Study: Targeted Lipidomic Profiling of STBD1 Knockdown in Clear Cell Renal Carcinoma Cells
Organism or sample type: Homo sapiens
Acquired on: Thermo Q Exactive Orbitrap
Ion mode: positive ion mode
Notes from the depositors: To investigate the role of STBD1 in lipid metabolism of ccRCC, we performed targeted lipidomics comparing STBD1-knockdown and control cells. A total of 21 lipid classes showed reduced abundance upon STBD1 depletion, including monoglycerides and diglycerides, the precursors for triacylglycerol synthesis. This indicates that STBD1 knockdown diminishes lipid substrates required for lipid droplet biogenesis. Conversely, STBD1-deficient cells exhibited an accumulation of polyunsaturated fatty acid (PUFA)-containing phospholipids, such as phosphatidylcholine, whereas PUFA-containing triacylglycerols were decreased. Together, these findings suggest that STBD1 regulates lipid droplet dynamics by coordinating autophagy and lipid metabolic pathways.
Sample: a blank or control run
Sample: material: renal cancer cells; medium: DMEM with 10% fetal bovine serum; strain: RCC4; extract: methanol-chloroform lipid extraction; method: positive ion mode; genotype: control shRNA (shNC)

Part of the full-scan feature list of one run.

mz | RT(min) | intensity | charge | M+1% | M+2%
805.6077 | 2.23 | 2.4e4 | - | - | -
740.3153 | 2.23 | 2.3e4 | - | - | -
455.3464 | 2.23 | 2.3e4 | - | - | -
337.3322 | 2.23 | 2.0e4 | - | - | -
545.5259 | 2.23 | 1.9e4 | - | - | -
512.4297 | 2.23 | 1.8e4 | - | - | -
862.6286 | 2.23 | 1.7e4 | 2 | 91 | -
351.3231 | 2.26 | 1.9e5 | - | - | -
468.4031 | 2.26 | 1.7e5 | 1 | 24 | -
650.4394 | 2.26 | 4.4e4 | 1 | 59 | -
411.1713 | 2.26 | 2.7e4 | - | - | -
326.3782 | 2.29 | 2.0e4 | - | - | -
644.8052 | 2.29 | 1.7e4 | - | - | -
534.4520 | 2.31 | 2.8e5 | 1 | 41 | -
407.2556 | 2.31 | 1.8e5 | 1 | 18 | -
804.6047 | 2.31 | 5.1e4 | - | - | -
848.6308 | 2.31 | 4.4e4 | 1 | 41 | -
629.7955 | 2.31 | 3.1e4 | 3 | 94 | -
378.3343 | 2.31 | 2.2e4 | - | - | -
615.4545 | 2.31 | 2.1e4 | - | - | -
693.1686 | 2.31 | 1.9e4 | 3 | 103 | -
453.2290 | 2.34 | 3.0e5 | - | - | -
447.2477 | 2.34 | 2.0e5 | 1 | 27 | -
299.2579 | 2.34 | 1.3e5 | 1 | 23 | -
323.3420 | 2.34 | 1.1e5 | 1 | 28 | -
760.5787 | 2.34 | 7.5e4 | 1 | 41 | -
425.1978 | 2.34 | 5.0e4 | - | - | -
698.4994 | 2.34 | 5.0e4 | 1 | 53 | -
463.2224 | 2.34 | 3.9e4 | - | - | -
676.4553 | 2.34 | 3.8e4 | 1 | 51 | -
526.3878 | 2.34 | 3.0e4 | - | - | -
425.2662 | 2.34 | 2.9e4 | - | - | -
440.2169 | 2.34 | 2.9e4 | - | - | -
620.1265 | 2.34 | 2.8e4 | - | - | -
466.3301 | 2.34 | 2.7e4 | - | - | -
357.3695 | 2.34 | 2.6e4 | - | - | -
775.5794 | 2.34 | 2.4e4 | - | - | -
571.0936 | 2.34 | 2.2e4 | - | - | -
405.2035 | 2.34 | 1.7e4 | - | - | -
832.2412 | 2.34 | 1.7e4 | - | - | -
370.4043 | 2.37 | 3.5e5 | 1 | 24 | -
380.3498 | 2.37 | 2.0e5 | 1 | 23 | -
716.5525 | 2.37 | 7.3e4 | 1 | 44 | -
300.2896 | 2.37 | 6.6e4 | - | - | -
413.2666 | 2.37 | 4.0e4 | - | - | -
745.5555 | 2.37 | 3.9e4 | 2 | 78 | -
402.3740 | 2.37 | 3.7e4 | - | - | -
841.1177 | 2.37 | 3.3e4 | 2 | 64 | -
307.3106 | 2.37 | 3.1e4 | - | - | -
306.2043 | 2.37 | 3.1e4 | - | - | -
435.3946 | 2.37 | 3.0e4 | - | - | -
818.6024 | 2.37 | 2.9e4 | 2 | 96 | -
340.3938 | 2.37 | 2.4e4 | - | - | -
282.9050 | 2.37 | 2.2e4 | - | - | -
920.6701 | 2.37 | 2.1e4 | - | - | -
663.8179 | 2.37 | 2.1e4 | - | - | -
913.6620 | 2.37 | 2.0e4 | 1 | 73 | -
891.6498 | 2.37 | 1.9e4 | - | - | -
312.3624 | 2.39 | 9.7e4 | 1 | 23 | -
358.3912 | 2.39 | 8.7e4 | - | - | -
501.4992 | 2.39 | 7.1e4 | 1 | 30 | -
678.4941 | 2.39 | 2.8e4 | 3 | 65 | -
294.3154 | 2.39 | 2.5e4 | - | - | -
475.3872 | 2.39 | 2.3e4 | - | - | -
727.1907 | 2.39 | 2.1e4 | 3 | 88 | -
615.1198 | 2.39 | 2.0e4 | - | - | -
268.2271 | 2.39 | 1.9e4 | - | - | -
341.3526 | 2.42 | 8.8e4 | 1 | 22 | -
672.5263 | 2.42 | 7.6e4 | 1 | 37 | -
600.4444 | 2.42 | 3.2e4 | 3 | 81 | -
586.4376 | 2.42 | 1.8e4 | - | - | -
307.2267 | 2.42 | 1.8e4 | - | - | -
439.2134 | 2.45 | 1.9e5 | - | - | -
723.5421 | 2.45 | 1.3e5 | 2 | 66 | -
338.0926 | 2.45 | 5.1e4 | - | - | -
796.5891 | 2.45 | 5.1e4 | 2 | 71 | -
245.7333 | 2.45 | 4.2e4 | - | - | -
826.1122 | 2.45 | 3.9e4 | - | - | -
605.1168 | 2.45 | 3.8e4 | - | - | -
384.3836 | 2.45 | 2.9e4 | - | - | -
664.1525 | 2.45 | 2.6e4 | 3 | 69 | -
669.1591 | 2.45 | 2.6e4 | - | - | -
892.1517 | 2.45 | 2.3e4 | - | - | -
712.8503 | 2.45 | 2.1e4 | - | - | -
355.3684 | 2.47 | 3.1e5 | 1 | 23 | -
408.2933 | 2.47 | 3.0e5 | 1 | 24 | -
490.4596 | 2.47 | 2.5e5 | 1 | 33 | 5
430.2754 | 2.47 | 1.2e5 | 1 | 33 | 8
628.4999 | 2.47 | 7.9e4 | 1 | 42 | -
753.5666 | 2.47 | 6.7e4 | - | - | -
313.3577 | 2.47 | 6.4e4 | - | - | -
427.3035 | 2.47 | 5.9e4 | - | - | -
454.2326 | 2.47 | 5.0e4 | - | - | -
470.2154 | 2.47 | 3.7e4 | - | - | -
634.8018 | 2.47 | 3.6e4 | 3 | 64 | -
654.1494 | 2.47 | 3.1e4 | 3 | 68 | -
328.3574 | 2.47 | 3.0e4 | - | - | -
869.6367 | 2.47 | 2.9e4 | 2 | 83 | -
972.2061 | 2.47 | 2.1e4 | - | - | -
321.3265 | 2.50 | 8.1e4 | 1 | 28 | -
395.4361 | 2.50 | 6.4e4 | 1 | 26 | -
326.3055 | 2.50 | 5.7e4 | 1 | 26 | -
371.1015 | 2.50 | 4.1e4 | - | - | -
754.0680 | 2.50 | 2.5e4 | - | - | -
554.1769 | 2.50 | 2.5e4 | - | - | -
514.3534 | 2.50 | 2.5e4 | - | - | -
585.7696 | 2.50 | 2.1e4 | 3 | 120 | -
314.3418 | 2.53 | 4.0e5 | 1 | 25 | -
546.3537 | 2.53 | 9.1e4 | 1 | 33 | -
774.5755 | 2.53 | 4.6e4 | 2 | 80 | -
649.1431 | 2.53 | 2.7e4 | 3 | 128 | -
614.3418 | 2.53 | 2.2e4 | - | - | -
428.3736 | 2.55 | 8.8e4 | 1 | 23 | -
584.4740 | 2.55 | 8.8e4 | 1 | 29 | -
399.3947 | 2.55 | 4.2e4 | - | - | -
484.3671 | 2.55 | 2.0e4 | 2 | 49 | -
950.6975 | 2.55 | 2.0e4 | - | - | -
336.3262 | 2.58 | 3.1e5 | 1 | 22 | -
752.5636 | 2.58 | 1.6e5 | 2 | 85 | -
392.2929 | 2.58 | 1.3e5 | 1 | 29 | 9
579.5444 | 2.58 | 1.1e5 | 1 | 41 | -
346.3470 | 2.58 | 8.7e4 | 1 | 23 | -
540.4479 | 2.58 | 7.9e4 | 1 | 28 | -
398.3744 | 2.58 | 6.6e4 | 1 | 25 | -
803.5978 | 2.58 | 4.6e4 | 2 | 93 | -
319.2995 | 2.58 | 4.4e4 | - | - | -
395.3640 | 2.58 | 4.4e4 | 1 | 33 | 28
825.6108 | 2.58 | 4.3e4 | 1 | 46 | -
847.6236 | 2.58 | 4.0e4 | 2 | 98 | -
217.1045 | 2.58 | 2.9e4 | - | - | -
342.3733 | 2.58 | 2.7e4 | - | - | -
261.1310 | 2.58 | 2.6e4 | - | - | -
506.3804 | 2.58 | 2.4e4 | - | - | -
683.1660 | 2.58 | 2.4e4 | 3 | 106 | -
942.6843 | 2.58 | 2.4e4 | 2 | 74 | -
412.3901 | 2.58 | 2.1e4 | - | - | -
571.4282 | 2.58 | 1.8e4 | - | - | -
949.6919 | 2.58 | 1.8e4 | - | - | -
557.5625 | 2.61 | 1.7e5 | 1 | 42 | 7
550.3877 | 2.61 | 7.7e4 | - | - | -
212.2010 | 2.61 | 3.0e4 | - | - | -
634.4677 | 2.61 | 2.6e4 | - | - | -
620.4610 | 2.61 | 2.5e4 | - | - | -
921.1726 | 2.61 | 2.4e4 | 2 | 82 | -
413.4105 | 2.61 | 2.4e4 | - | - | -
340.3578 | 2.61 | 2.3e4 | - | - | -
482.3249 | 2.64 | 2.1e5 | 1 | 29 | 6
369.3843 | 2.64 | 6.0e4 | 1 | 24 | -
619.7921 | 2.64 | 2.7e4 | - | - | -
504.3065 | 2.64 | 2.3e4 | - | - | -
374.3633 | 2.66 | 1.8e5 | 1 | 25 | -
298.3471 | 2.66 | 1.5e5 | 1 | 22 | -
478.4392 | 2.66 | 7.8e4 | 1 | 32 | -
496.4216 | 2.66 | 5.2e4 | 1 | 39 | -
668.4903 | 2.66 | 3.3e4 | 3 | 95 | -
526.2891 | 2.66 | 2.8e4 | - | - | -
430.3896 | 2.66 | 2.6e4 | - | - | -
898.6581 | 2.66 | 2.5e4 | 2 | 101 | -
906.6703 | 2.66 | 2.2e4 | - | - | -
731.8638 | 2.66 | 2.0e4 | 3 | 110 | -
605.4518 | 2.69 | 2.8e4 | 3 | 69 | -
408.3954 | 2.69 | 2.8e4 | - | - | -
717.5222 | 2.69 | 2.3e4 | 3 | 71 | -
284.3314 | 2.72 | 1.6e5 | 1 | 19 | -
452.3953 | 2.72 | 4.3e4 | - | - | -
260.2376 | 2.75 | 3.7e4 | - | - | -
653.8148 | 2.75 | 2.7e4 | - | - | -
590.7760 | 2.75 | 2.2e4 | 3 | 74 | -
282.2793 | 2.78 | 1.0e5 | 1 | 20 | -
372.3477 | 2.78 | 6.0e4 | 1 | 19 | -
818.6225 | 2.78 | 2.9e4 | 1 | 47 | -
876.6451 | 2.78 | 2.9e4 | 2 | 106 | -
702.8468 | 2.78 | 2.5e4 | - | - | -
717.1884 | 2.78 | 1.8e4 | - | - | -
713.5123 | 2.81 | 1.7e5 | 1 | 37 | -
415.2360 | 2.81 | 9.4e4 | 1 | 23 | -
724.5893 | 2.81 | 4.5e4 | 1 | 48 | -
712.5150 | 2.81 | 3.7e4 | - | - | -
713.5841 | 2.81 | 3.3e4 | - | - | -
729.4859 | 2.81 | 2.3e4 | - | - | -
728.6238 | 2.81 | 1.9e4 | - | - | -
707.5042 | 2.81 | 1.8e4 | - | - | -
691.5302 | 2.83 | 3.3e5 | 1 | 45 | 10
353.2664 | 2.83 | 2.1e5 | 1 | 21 | -
690.5336 | 2.83 | 9.1e4 | - | - | -
686.5748 | 2.83 | 6.7e4 | 1 | 45 | -
483.2248 | 2.83 | 5.2e4 | - | - | -
520.1715 | 2.83 | 4.8e4 | - | - | -
256.2271 | 2.83 | 4.2e4 | - | - | -
700.5908 | 2.83 | 2.9e4 | - | - | -
473.1961 | 2.83 | 2.8e4 | - | - | -
453.2995 | 2.83 | 2.4e4 | - | - | -
950.1942 | 2.83 | 2.4e4 | - | - | -
590.4430 | 2.83 | 2.2e4 | - | - | -
588.1588 | 2.83 | 2.1e4 | - | - | -
505.2065 | 2.83 | 2.0e4 | - | - | -
520.3775 | 2.83 | 1.9e4 | - | - | -
278.2097 | 2.83 | 1.9e4 | - | - | -
445.4001 | 2.86 | 2.4e5 | 1 | 37 | 9
431.3848 | 2.86 | 2.2e5 | 1 | 23 | -
